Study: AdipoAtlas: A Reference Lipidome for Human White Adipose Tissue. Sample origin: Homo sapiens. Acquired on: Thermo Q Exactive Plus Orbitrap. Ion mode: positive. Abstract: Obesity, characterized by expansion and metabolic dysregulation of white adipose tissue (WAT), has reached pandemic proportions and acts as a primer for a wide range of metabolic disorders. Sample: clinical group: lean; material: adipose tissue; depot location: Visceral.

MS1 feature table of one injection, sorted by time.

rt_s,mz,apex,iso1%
2,202.109,1.3e6,-
2,273.126,5.3e5,-
2,215.087,5.1e5,-
2,214.096,3.9e5,-
2,173.079,3.1e5,-
2,154.097,6.6e5,-
2,181.108,5.4e5,-
2,166.109,4.3e5,-
2,168.113,4.2e5,-
2,193.108,3.0e5,-
2,168.077,2.3e5,-
3,151.098,1.6e6,-
3,151.012,6.3e5,-
3,157.170,5.7e5,-
3,179.035,4.1e5,-
3,162.006,3.7e5,-
3,184.144,3.4e5,-
3,155.093,3.2e5,-
3,203.945,3.1e5,-
3,154.134,2.8e5,-
3,182.165,2.4e5,-
3,163.004,2.4e5,-
3,249.003,2.3e5,-
3,152.948,9.4e5,-
3,203.032,5.6e5,-
3,155.118,5.2e5,-
3,183.149,3.8e5,-
3,157.084,3.0e5,-
3,205.028,2.4e5,-
4,184.181,4.9e5,-
4,154.947,4.2e5,-
4,185.165,2.8e5,-
4,160.987,2.5e5,-
4,232.119,3.6e5,-
4,214.085,2.9e5,-
5,324.845,6.5e5,-
5,322.847,4.8e5,-
5,245.078,3.2e5,-
5,326.844,2.7e5,-
6,183.088,3.2e5,-
6,205.120,2.9e5,-
6,208.119,2.7e5,-
6,206.104,2.6e5,-
6,229.120,2.5e5,-
6,196.156,2.3e5,-
6,153.113,2.6e6,6
6,151.098,2.6e6,8
6,165.113,1.8e6,8
6,192.124,1.4e6,-
6,178.109,1.2e6,9
6,167.129,1.2e6,-
6,190.109,8.9e5,11
6,194.140,7.0e5,-
6,176.093,6.7e5,-
6,180.124,6.4e5,13
6,177.113,6.1e5,-
6,179.129,5.7e5,-
6,206.140,5.7e5,-
6,155.129,5.5e5,-
6,167.093,5.4e5,-
6,219.135,5.1e5,-
6,204.124,5.0e5,-
6,152.118,4.8e5,-
6,233.151,4.0e5,-
6,217.119,4.0e5,-
6,231.135,4.0e5,-
6,208.156,3.4e5,-
6,181.145,3.4e5,-
6,164.093,3.3e5,-
6,191.129,2.7e5,-
6,218.140,2.6e5,-
6,221.151,2.5e5,-
7,201.002,3.4e5,-
9,176.983,1.9e6,-
9,218.009,8.9e5,-
9,161.968,8.5e5,-
9,160.973,2.7e5,-
10,223.096,3.6e5,-
10,160.970,2.6e5,-
10,203.069,2.3e5,-
10,181.028,2.8e6,-
11,187.004,2.6e5,-
12,179.978,2.8e5,-
13,177.055,7.4e5,-
13,165.113,1.5e6,-
13,206.140,4.0e5,-
14,202.994,1.6e6,-
14,165.051,2.4e6,8
14,183.061,2.2e6,16
14,320.958,4.1e5,-
14,166.052,3.5e5,-
14,187.004,2.9e5,-
15,201.072,1.5e6,-
15,158.978,6.7e5,11
15,223.096,3.8e5,-
15,163.133,2.7e5,-
15,165.965,2.3e5,-
16,164.967,6.4e5,-
16,201.997,4.9e5,15
16,163.969,2.9e5,-
16,214.084,2.7e5,-
16,170.129,2.5e5,-
16,162.969,1.4e6,-
17,177.981,1.6e6,-
17,203.995,1.1e6,-
17,214.095,2.3e5,-
17,161.082,3.0e5,-
18,199.039,3.0e6,-
18,165.051,2.3e6,-
18,202.994,1.4e6,-
18,205.994,5.3e5,-
18,174.957,2.7e5,-
18,184.144,2.6e5,-
20,165.113,1.1e6,-
20,193.986,4.2e5,-
21,223.096,3.6e5,-
21,214.084,2.9e5,-
22,159.016,2.4e5,-
23,201.002,3.0e5,-
24,163.098,1.4e6,-
24,165.113,1.3e6,-
24,204.124,4.7e5,-
24,206.140,4.1e5,-
24,161.082,3.6e5,-
24,175.098,2.5e5,-
24,176.023,1.1e6,5
24,218.009,7.2e5,-
24,204.994,3.3e5,-
25,201.072,1.4e6,-
25,153.113,1.1e6,-
26,171.149,5.8e5,-
26,199.189,7.0e5,-
29,215.978,3.5e5,13
29,165.048,2.9e5,-
29,275.258,5.5e5,21
29,355.215,3.6e5,-
29,214.084,2.4e5,-
30,320.316,3.6e5,-
30,303.289,2.3e5,22
30,416.267,2.0e6,22
30,440.267,7.1e5,23
30,292.284,6.8e5,19
30,372.241,5.1e5,21
30,250.992,4.5e5,-
30,547.240,3.6e5,-
30,331.958,3.3e5,-
30,202.013,3.0e5,-
30,400.273,2.7e5,-
30,354.239,2.3e5,-
30,377.197,2.3e5,-
31,336.311,1.7e6,22
31,529.230,1.4e6,31
31,444.299,1.0e6,20
31,488.325,8.9e5,26
31,497.257,8.7e5,32
31,515.268,6.0e5,26
31,201.976,5.7e5,-
31,408.368,5.3e5,25
31,169.086,3.9e5,-
31,243.117,3.8e5,-
31,421.223,3.1e5,-
31,230.059,2.7e5,-
31,203.971,2.7e5,-
31,269.041,2.4e5,-
31,460.294,2.0e6,25
31,213.033,1.8e6,8
31,504.320,1.1e6,-
31,380.337,9.6e5,21
31,319.284,7.8e5,18
31,532.352,4.9e5,31
31,184.003,4.1e5,-
31,513.253,2.5e5,-
31,347.315,2.4e5,-
31,235.000,2.3e5,-
32,492.324,7.5e5,30
32,475.297,5.5e5,26
32,496.421,3.3e5,27
32,390.267,3.0e5,-
32,363.310,2.7e5,25
32,548.347,3.6e5,-
33,897.774,3.2e5,-
34,708.512,2.2e6,56
34,926.818,5.7e5,-
34,607.548,4.8e5,-
34,602.523,4.7e5,-
34,890.781,4.6e5,-
34,922.787,4.0e5,-
34,738.661,3.8e5,-
34,930.848,3.8e5,-
34,892.797,3.8e5,-
34,595.530,3.4e5,-
34,816.708,3.3e5,-
34,836.771,3.0e5,-
34,521.658,8.4e5,76
34,427.599,8.2e5,-
34,462.290,5.7e5,87
34,624.556,4.2e5,-
34,663.575,4.0e5,-
34,586.531,3.8e5,-
34,768.708,3.3e5,-
35,423.326,2.4e6,-
35,428.360,2.3e6,-
35,573.488,4.2e5,-
35,559.513,3.9e5,-
35,552.433,1.4e6,-
35,567.414,1.3e6,-
35,425.288,1.0e6,-
35,640.393,9.4e5,-
35,433.368,8.2e5,-
35,487.376,6.1e5,-
36,441.788,1.3e6,-
36,450.343,1.1e6,-
37,422.311,2.5e6,-
37,174.957,1.2e6,-
37,429.361,1.1e6,-
37,324.217,9.6e5,-
37,421.336,3.0e6,-
37,634.541,2.9e6,43
37,323.222,2.6e6,-
37,172.116,1.9e6,-
37,273.185,1.5e6,-
37,584.411,1.4e6,-
37,349.237,1.4e6,-
38,423.347,2.9e6,-
38,193.086,2.6e6,-
38,305.248,2.6e6,-
38,674.463,2.5e6,-
38,429.358,2.0e6,-
38,312.160,1.9e6,-
38,354.337,1.9e6,-
38,155.047,1.7e6,-
38,934.640,1.6e6,78
38,601.519,1.6e6,-
38,223.169,1.4e6,-
38,583.377,1.4e6,-
38,424.350,1.3e6,-
38,237.149,1.2e6,-
38,283.149,1.1e6,-
38,421.288,9.8e5,-
38,564.397,3.0e6,-
38,806.562,2.9e6,-
38,419.315,2.8e6,-
38,269.248,2.4e6,-
38,440.410,2.4e6,-
38,634.651,2.3e6,52
38,372.275,2.1e6,-
38,325.201,2.0e6,-
38,371.316,1.9e6,-
38,311.258,1.9e6,-
38,521.457,1.9e6,-
38,522.525,1.9e6,-
38,289.216,1.9e6,-
38,452.322,1.8e6,-
38,449.326,1.8e6,-
38,417.337,1.8e6,-
38,358.259,1.8e6,-
38,630.619,1.8e6,-
38,213.149,1.7e6,-
38,870.755,1.7e6,-
38,620.634,1.5e6,-
38,337.329,1.5e6,-
38,477.394,1.4e6,-
38,271.206,1.4e6,-
38,293.248,1.4e6,-
38,551.504,1.3e6,-
38,179.107,1.3e6,-
38,177.055,1.2e6,-
38,658.541,1.2e6,-
38,163.112,1.1e6,-
38,334.259,1.1e6,-
38,277.216,1.1e6,-
39,599.391,3.0e6,-
39,289.237,2.8e6,-
39,606.544,2.6e6,-
39,862.627,2.6e6,78
39,237.185,2.6e6,-
39,792.708,2.5e6,-
39,466.389,2.5e6,-
39,558.510,2.4e6,-
39,366.373,2.2e6,-
39,378.285,2.2e6,-
39,399.251,2.2e6,-
39,662.572,2.2e6,-
39,255.232,2.1e6,-
39,281.138,2.1e6,-
39,844.739,2.0e6,60
39,766.692,2.0e6,-
39,523.473,2.0e6,-
39,549.409,1.9e6,-
39,664.660,1.9e6,-
39,343.154,1.9e6,-
39,640.589,1.8e6,-
39,425.316,1.8e6,-
39,796.740,1.8e6,-
39,557.393,1.8e6,-
39,306.264,1.8e6,-
39,223.133,1.8e6,-
39,649.632,1.7e6,-
39,586.541,1.7e6,-
39,862.786,1.7e6,-
39,480.426,1.7e6,-
39,660.557,1.7e6,-
39,526.360,1.6e6,-
39,554.478,1.6e6,-
39,622.614,1.5e6,-
39,226.123,1.5e6,-
39,836.770,1.4e6,-
39,536.504,1.4e6,-
39,321.243,1.4e6,-
39,972.735,1.4e6,-
39,377.326,1.3e6,-
39,550.556,1.2e6,-
39,307.263,1.2e6,-
39,724.966,1.1e6,-
39,409.310,1.1e6,-
39,591.398,1.1e6,-
39,270.279,1.1e6,-
39,377.290,2.9e6,-
39,423.247,2.6e6,-
39,239.128,2.0e6,-
39,249.185,1.9e6,-
39,223.097,1.8e6,-
39,303.232,1.7e6,-
39,191.180,1.7e6,-
39,400.306,1.6e6,-
39,547.472,1.6e6,-
39,334.311,1.6e6,-
39,331.002,1.6e6,-
39,209.117,1.6e6,-
39,227.128,1.5e6,-
39,924.802,1.5e6,-
39,295.191,1.5e6,-
39,273.221,1.5e6,-
39,151.112,1.5e6,-
39,531.351,1.4e6,-
39,675.466,1.4e6,-
39,269.175,1.3e6,-
39,646.614,1.3e6,-
39,450.393,1.3e6,-
39,456.296,1.3e6,-
39,255.196,1.2e6,-
39,193.123,1.2e6,-
39,435.347,1.2e6,-
39,571.447,1.2e6,-
39,283.263,1.2e6,-
39,277.128,1.2e6,-
39,342.300,1.1e6,-
39,341.269,1.1e6,-
39,286.201,1.1e6,-
39,926.817,1.0e6,-
39,480.405,9.6e5,-
39,259.191,9.5e5,-
39,197.154,9.3e5,-
40,235.169,2.5e6,-
40,376.306,1.9e6,-
40,285.079,1.4e6,-
40,301.216,1.3e6,-
40,286.238,1.2e6,-
40,450.379,2.9e6,-
40,487.324,2.8e6,-
40,806.710,2.7e6,-
40,510.364,2.5e6,-
40,284.295,2.5e6,-
40,446.377,2.5e6,-
40,408.369,2.5e6,-
40,292.285,2.2e6,-
40,253.180,2.1e6,-
40,488.434,2.1e6,-
40,225.149,2.1e6,-
40,264.253,2.0e6,-
40,404.350,2.0e6,-
40,287.237,1.8e6,-
40,279.232,1.7e6,-
40,471.329,1.6e6,-
40,256.264,1.6e6,-
40,337.274,1.5e6,-
40,417.369,1.5e6,-
40,896.770,1.5e6,-
40,617.512,1.5e6,-
40,256.227,1.4e6,-
40,406.353,1.4e6,-
40,211.054,1.4e6,-
40,521.336,1.4e6,-
40,515.356,1.3e6,-
40,169.122,1.3e6,-
40,227.212,1.3e6,-
40,509.468,1.3e6,-
40,230.175,1.3e6,-
40,319.227,1.3e6,-
40,600.394,1.2e6,-
40,185.117,1.2e6,-
40,650.646,1.2e6,-
40,494.369,1.2e6,-
40,392.373,1.1e6,-
40,370.187,9.1e5,-
41,485.359,2.9e6,-
41,460.269,2.9e6,-
41,211.169,2.8e6,-
41,172.097,2.7e6,-
41,446.371,2.6e6,-
